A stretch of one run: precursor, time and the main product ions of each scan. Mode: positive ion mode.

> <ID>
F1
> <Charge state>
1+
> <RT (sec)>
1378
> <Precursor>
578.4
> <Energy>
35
- 578.0  100.00%

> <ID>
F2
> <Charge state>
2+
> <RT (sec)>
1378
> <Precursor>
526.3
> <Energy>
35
- 294.6  14.51%
- 295.7  2.73%
- 324.6  5.26%
- 325.7  1.36%
- 369.9  2.50%
- 370.5  1.53%
- 416.0  9.46%
- 417.0  7.45%
- 435.8  5.64%
- 436.5  5.00%
- 451.3  3.62%
- 455.7  6.00%
- 456.4  26.76%
- 457.5  9.01%
- 486.3  1.71%
- 517.2  5.11%
- 525.9  1.39%
- 560.1  3.35%
- 561.1  1.89%
- 578.1  100.00%
- 579.0  72.90%
- 618.4  1.92%

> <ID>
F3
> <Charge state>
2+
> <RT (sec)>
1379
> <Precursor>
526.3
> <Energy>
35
- 294.6  10.46%
- 295.7  2.70%
- 324.6  3.60%
- 355.3  1.37%
- 370.3  2.30%
- 416.0  7.36%
- 417.1  4.89%
- 435.5  1.06%
- 436.4  6.88%
- 451.4  3.14%
- 455.6  2.37%
- 456.4  20.04%
- 457.5  7.11%
- 517.3  2.46%
- 526.1  1.02%
- 560.0  1.53%
- 578.0  100.00%
- 579.0  54.00%
- 580.0  4.35%
- 618.5  1.54%

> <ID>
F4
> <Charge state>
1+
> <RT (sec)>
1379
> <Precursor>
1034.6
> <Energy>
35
- 398.0  1.00%
- 416.0  6.64%
- 578.0  4.20%
- 740.0  0.52%
- 872.1  0.96%
- 902.1  1.31%
- 1016.2  0.71%
- 1017.2  1.93%
- 1034.2  100.00%

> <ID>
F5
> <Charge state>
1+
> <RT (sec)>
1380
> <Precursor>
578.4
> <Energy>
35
- 578.0  100.00%

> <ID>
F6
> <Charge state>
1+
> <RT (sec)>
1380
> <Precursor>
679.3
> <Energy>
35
- 400.7  1.89%
- 432.8  3.71%
- 463.9  1.58%
- 507.7  6.05%
- 521.8  14.66%
- 525.7  1.34%
- 602.8  1.89%
- 618.8  2.48%
- 628.8  2.89%
- 642.8  9.87%
- 646.8  100.00%
- 647.9  6.82%
- 660.7  5.48%
- 679.6  1.02%

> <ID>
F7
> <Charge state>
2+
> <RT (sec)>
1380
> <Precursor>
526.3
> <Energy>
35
- 294.5  14.16%
- 295.7  3.37%
- 324.5  4.90%
- 325.7  1.41%
- 355.3  1.41%
- 370.1  3.77%
- 416.0  8.92%
- 417.0  6.57%
- 435.8  2.91%
- 436.4  7.35%
- 450.6  1.00%
- 451.4  2.52%
- 455.6  3.91%
- 456.4  25.46%
- 457.5  7.98%
- 486.4  2.15%
- 516.8  1.68%
- 517.4  3.07%
- 559.9  2.88%
- 561.1  2.06%
- 578.0  100.00%
- 579.0  72.66%
- 618.4  1.48%
- 619.4  1.04%

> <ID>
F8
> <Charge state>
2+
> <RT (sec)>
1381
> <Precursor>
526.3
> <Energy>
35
- 294.6  9.51%
- 295.7  1.74%
- 324.5  3.12%
- 369.7  1.68%
- 416.0  6.12%
- 417.1  5.05%
- 435.6  2.16%
- 436.5  5.34%
- 451.5  1.98%
- 455.5  1.95%
- 456.4  19.65%
- 457.5  6.69%
- 486.5  1.13%
- 517.4  3.01%
- 560.0  2.10%
- 578.0  100.00%
- 579.0  58.50%
- 618.4  1.49%

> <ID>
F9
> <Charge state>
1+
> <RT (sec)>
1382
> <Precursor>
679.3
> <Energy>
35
- 400.7  1.40%
- 432.7  3.77%
- 463.8  1.67%
- 507.7  5.92%
- 521.7  14.97%
- 522.8  1.07%
- 525.7  1.30%
- 602.8  1.81%
- 618.8  2.61%
- 628.8  3.29%
- 642.7  11.40%
- 646.8  100.00%
- 647.9  8.02%
- 660.7  5.19%

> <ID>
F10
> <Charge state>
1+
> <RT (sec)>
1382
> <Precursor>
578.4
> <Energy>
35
- 578.1  100.00%

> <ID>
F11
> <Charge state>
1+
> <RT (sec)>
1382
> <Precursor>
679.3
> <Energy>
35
- 432.7  1.23%
- 433.7  1.67%
- 464.9  1.22%
- 507.6  1.49%
- 508.7  5.68%
- 521.9  3.64%
- 522.8  10.41%
- 603.9  1.84%
- 611.9  1.11%
- 619.7  2.31%
- 629.8  3.55%
- 643.8  11.73%
- 647.8  100.00%
- 648.7  4.75%
- 661.7  5.67%

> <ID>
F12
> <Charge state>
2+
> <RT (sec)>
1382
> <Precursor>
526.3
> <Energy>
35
- 294.6  12.79%
- 295.6  1.48%
- 324.5  3.85%
- 370.0  2.72%
- 416.0  9.55%
- 416.9  3.55%
- 435.3  1.21%
- 435.9  6.10%
- 436.6  1.01%
- 450.7  1.75%
- 451.4  1.41%
- 456.3  26.71%
- 457.4  4.06%
- 486.3  1.54%
- 516.3  1.36%
- 517.2  4.02%
- 560.0  3.10%
- 561.2  1.08%
- 578.0  100.00%
- 579.0  37.89%
- 618.3  1.48%

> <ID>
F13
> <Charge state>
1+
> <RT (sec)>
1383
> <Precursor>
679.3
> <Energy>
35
- 400.8  2.05%
- 432.7  3.37%
- 464.0  1.38%
- 507.7  6.97%
- 521.7  15.87%
- 522.9  1.11%
- 525.8  1.41%
- 602.7  2.39%
- 610.8  1.08%
- 618.8  2.34%
- 628.7  3.41%
- 642.8  11.53%
- 643.9  1.13%
- 646.8  100.00%
- 647.9  10.33%
- 660.7  4.28%

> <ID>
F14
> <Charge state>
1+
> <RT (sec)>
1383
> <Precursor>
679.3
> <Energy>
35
- 400.8  1.03%
- 401.9  1.47%
- 432.6  1.48%
- 433.7  1.77%
- 464.9  1.08%
- 507.7  1.41%
- 508.7  4.21%
- 521.8  3.70%
- 522.8  11.86%
- 603.7  1.92%
- 619.8  2.32%
- 629.8  4.16%
- 643.8  11.15%
- 647.8  100.00%
- 648.9  3.58%
- 661.7  4.02%

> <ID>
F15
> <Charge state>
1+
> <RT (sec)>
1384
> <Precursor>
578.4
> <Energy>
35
- 578.0  100.00%

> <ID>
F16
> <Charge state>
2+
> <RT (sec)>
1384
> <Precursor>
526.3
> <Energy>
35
- 294.6  14.54%
- 324.6  4.58%
- 355.1  1.06%
- 370.0  1.48%
- 370.8  1.03%
- 416.0  11.60%
- 417.0  1.68%
- 435.0  1.52%
- 435.8  7.78%
- 450.4  1.44%
- 451.1  1.81%
- 455.3  2.29%
- 456.3  29.81%
- 457.4  1.72%
- 486.2  1.75%
- 507.8  1.07%
- 516.3  3.71%
- 517.2  3.69%
- 560.1  2.06%
- 578.0  100.00%
- 579.0  18.43%
- 618.5  1.15%

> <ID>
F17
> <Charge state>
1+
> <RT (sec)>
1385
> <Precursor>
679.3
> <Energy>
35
- 400.8  1.54%
- 432.6  3.03%
- 463.9  1.82%
- 507.7  6.56%
- 521.7  16.59%
- 522.8  1.38%
- 525.7  1.29%
- 602.8  2.22%
- 610.8  1.00%
- 618.8  2.85%
- 628.8  3.18%
- 642.8  10.77%
- 643.7  1.09%
- 646.8  100.00%
- 647.8  11.95%
- 660.7  4.93%
- 679.7  1.08%

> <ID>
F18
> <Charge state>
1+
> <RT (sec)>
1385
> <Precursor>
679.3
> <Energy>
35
- 432.6  1.64%
- 433.7  2.26%
- 465.0  1.18%
- 507.7  1.77%
- 508.7  4.84%
- 522.0  4.64%
- 522.8  11.58%
- 603.8  2.87%
- 611.9  1.23%
- 619.7  2.73%
- 629.9  3.45%
- 643.7  11.99%
- 647.2  15.27%
- 647.9  100.00%
- 648.8  4.71%
- 661.7  6.09%

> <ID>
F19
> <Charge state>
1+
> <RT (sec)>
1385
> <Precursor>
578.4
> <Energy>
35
- 578.0  100.00%

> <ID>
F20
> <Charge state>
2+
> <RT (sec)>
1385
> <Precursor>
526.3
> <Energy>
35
- 294.5  13.07%
- 324.7  4.19%
- 354.9  1.20%
- 369.1  1.23%
- 369.8  1.55%
- 416.0  12.07%
- 435.8  6.60%
- 451.0  2.12%
- 455.5  3.03%
- 456.3  26.76%
- 486.2  1.96%
- 508.9  1.37%
- 516.1  1.58%
- 516.8  4.34%
- 560.0  1.58%
- 578.0  100.00%
- 579.1  3.77%
- 618.1  2.82%

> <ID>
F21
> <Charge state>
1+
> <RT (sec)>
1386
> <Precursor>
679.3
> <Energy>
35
- 400.8  2.12%
- 432.7  3.21%
- 463.8  2.56%
- 507.7  5.62%
- 521.7  15.88%
- 525.8  1.41%
- 602.8  2.15%
- 618.9  3.12%
- 628.8  4.07%
- 642.8  11.13%
- 646.8  100.00%
- 647.7  7.80%
- 660.7  4.98%

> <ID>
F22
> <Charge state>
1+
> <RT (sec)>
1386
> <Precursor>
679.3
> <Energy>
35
- 432.7  1.70%
- 433.7  2.13%
- 464.8  1.50%
- 507.6  1.84%
- 508.7  6.12%
- 522.0  5.56%
- 522.8  12.21%
- 603.8  2.78%
- 611.9  1.34%
- 619.9  3.31%
- 629.8  3.42%
- 643.8  10.05%
- 647.2  11.88%
- 647.8  100.00%
- 648.9  3.61%
- 661.7  5.28%

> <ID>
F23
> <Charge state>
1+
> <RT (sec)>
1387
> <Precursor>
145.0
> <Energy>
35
- 144.5  100.00%

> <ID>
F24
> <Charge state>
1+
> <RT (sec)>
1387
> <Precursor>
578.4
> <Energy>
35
- 578.1  100.00%

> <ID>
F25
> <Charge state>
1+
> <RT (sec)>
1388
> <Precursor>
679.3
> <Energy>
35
- 400.8  1.70%
- 432.6  2.71%
- 463.8  1.71%
- 507.7  5.15%
- 513.8  1.07%
- 521.7  16.08%
- 522.9  1.13%
- 525.7  1.16%
- 602.9  2.94%
- 610.9  1.01%
- 618.8  2.49%
- 628.8  3.39%
- 642.7  9.34%
- 643.8  1.52%
- 646.8  100.00%
- 647.8  10.11%
- 660.8  4.71%

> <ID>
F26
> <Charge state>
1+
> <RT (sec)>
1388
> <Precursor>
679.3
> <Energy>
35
- 432.6  1.32%
- 433.7  1.90%
- 464.9  1.35%
- 507.8  2.11%
- 508.7  5.68%
- 521.8  4.15%
- 522.8  11.63%
- 603.8  1.87%
- 619.8  3.09%
- 629.7  3.40%
- 643.8  11.09%
- 647.1  11.24%
- 647.8  100.00%
- 648.8  3.74%
- 661.7  5.63%

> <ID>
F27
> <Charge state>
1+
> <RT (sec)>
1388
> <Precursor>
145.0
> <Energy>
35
- 143.0  100.00%

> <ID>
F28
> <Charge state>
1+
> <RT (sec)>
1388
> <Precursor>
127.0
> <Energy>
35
- 117.9  100.00%

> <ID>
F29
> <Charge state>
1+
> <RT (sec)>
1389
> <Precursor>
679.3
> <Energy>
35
- 400.8  1.70%
- 432.7  3.38%
- 463.8  1.50%
- 507.6  6.32%
- 521.7  16.08%
- 522.7  1.19%
- 602.8  2.07%
- 618.8  2.99%
- 628.8  3.81%
- 642.8  10.73%
- 643.8  1.07%
- 646.8  100.00%
- 647.9  8.93%
- 660.7  5.23%

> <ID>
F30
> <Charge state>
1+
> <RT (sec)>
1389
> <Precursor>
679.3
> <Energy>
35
- 432.7  1.43%
- 433.8  2.48%
- 464.9  1.58%
- 507.6  1.87%
- 508.7  4.53%
- 521.7  3.93%
- 522.8  13.59%
- 603.8  2.09%
- 619.8  2.73%
- 629.9  2.94%
- 643.8  10.27%
- 647.7  100.00%
- 648.8  4.60%
- 661.8  5.35%

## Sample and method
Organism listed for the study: Solanum lycopersicum
MS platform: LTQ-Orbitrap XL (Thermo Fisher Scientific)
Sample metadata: cultivar: Micro-Tom; organism: Solanum lycopersicum; dev stage: stage 3 fruit; ecotype: Micro-Tom; tissue: fruit
Study: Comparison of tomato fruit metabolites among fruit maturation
